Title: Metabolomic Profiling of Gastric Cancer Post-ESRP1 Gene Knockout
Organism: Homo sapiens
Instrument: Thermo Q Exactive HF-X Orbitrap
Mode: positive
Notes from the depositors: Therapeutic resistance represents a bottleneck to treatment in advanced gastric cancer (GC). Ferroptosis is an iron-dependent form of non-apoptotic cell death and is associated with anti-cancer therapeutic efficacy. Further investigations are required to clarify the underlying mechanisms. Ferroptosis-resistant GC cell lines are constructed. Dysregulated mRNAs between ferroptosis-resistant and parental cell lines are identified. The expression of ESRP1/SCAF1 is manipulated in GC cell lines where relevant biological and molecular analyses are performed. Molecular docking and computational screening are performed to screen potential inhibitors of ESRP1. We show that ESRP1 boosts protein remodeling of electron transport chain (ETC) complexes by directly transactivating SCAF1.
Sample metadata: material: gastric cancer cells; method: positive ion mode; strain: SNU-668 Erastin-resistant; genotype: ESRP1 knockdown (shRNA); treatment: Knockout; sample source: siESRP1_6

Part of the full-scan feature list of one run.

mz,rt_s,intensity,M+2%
427.3613,396,1.8e6,-
756.5528,397,1.3e7,-
479.3109,397,3.3e6,-
778.5344,397,3.3e6,-
323.2940,397,2.1e6,-
224.2005,397,2.1e6,-
565.3634,397,1.8e6,-
397.2789,397,8.9e6,-
726.5034,397,4.0e6,-
379.2807,397,3.8e6,-
427.3020,397,1.8e6,-
223.1539,397,1.7e6,-
135.0803,397,1.3e6,-
339.2371,398,8.8e6,-
337.2341,398,2.6e6,-
283.1915,398,2.2e6,-
166.0861,398,2.0e6,-
265.2448,398,1.5e6,-
182.1538,398,1.0e6,-
296.2944,398,1.1e7,-
782.5672,398,7.2e6,-
466.3301,398,6.9e6,-
282.1972,398,4.9e6,-
318.2397,398,3.0e6,-
246.2295,398,2.5e6,-
495.3277,398,2.2e6,-
118.0864,398,2.1e6,-
84.0677,398,1.5e6,-
344.2617,398,1.4e6,-
239.1616,398,1.4e6,-
488.3101,399,2.0e6,-
299.1748,399,1.5e6,-
115.0948,399,1.5e6,-
103.0950,399,1.5e6,-
280.3486,399,1.3e6,-
276.1225,399,1.2e6,-
509.2788,399,1.6e6,-
98.9844,399,1.4e6,-
283.1509,399,1.2e6,-
80.1756,399,9.9e5,-
734.5681,400,5.0e6,-
132.1019,400,3.7e6,-
807.5720,400,1.3e6,-
88.0967,400,9.4e5,-
209.0806,400,1.0e7,-
121.0285,400,4.8e6,-
191.0701,400,4.2e6,-
167.0337,400,4.1e6,-
454.2918,400,3.9e6,-
190.0497,400,2.1e6,-
478.3889,400,2.1e6,-
398.2823,400,1.9e6,-
85.0783,400,1.8e6,-
643.5261,400,1.6e6,-
280.1621,400,1.5e6,-
404.3638,400,1.0e6,-
297.1013,400,3.1e6,-
492.4032,400,2.4e6,-
219.2103,400,1.7e6,-
139.0389,400,1.6e6,-
332.3307,400,1.3e6,-
71.0727,400,1.3e6,-
225.1957,400,1.3e6,-
589.5658,401,6.3e6,-
268.2631,401,5.1e6,-
332.2919,401,4.3e6,-
325.3208,401,4.3e6,-
388.3418,401,3.0e6,-
77.5764,401,2.6e6,-
806.5681,401,2.1e6,-
122.1258,401,1.9e6,-
79.0758,401,1.7e6,-
110.0203,401,1.5e6,-
388.2870,401,1.4e6,-
88.1277,401,1.2e6,-
281.1645,401,1.0e6,-
371.3148,401,1.1e7,-
95.0495,401,2.3e6,-
487.3593,401,2.0e6,-
158.1539,401,1.6e6,-
77.5777,401,1.6e6,-
101.0600,401,1.4e6,-
222.5603,401,1.3e6,-
83.0689,401,1.0e6,-
409.2705,402,4.3e6,-
336.3255,402,4.2e6,-
282.2444,402,2.3e6,-
330.3361,402,1.5e6,-
407.2759,402,1.5e6,-
199.1691,402,8.5e5,-
255.2507,402,2.6e6,-
508.3750,402,1.0e6,-
425.2136,403,2.9e6,-
531.3917,403,2.8e6,-
94.0455,403,1.9e6,-
482.3590,403,1.9e6,-
223.1538,403,1.6e6,-
205.0970,403,1.0e6,-
137.1325,403,9.6e5,-
783.5706,403,4.0e6,-
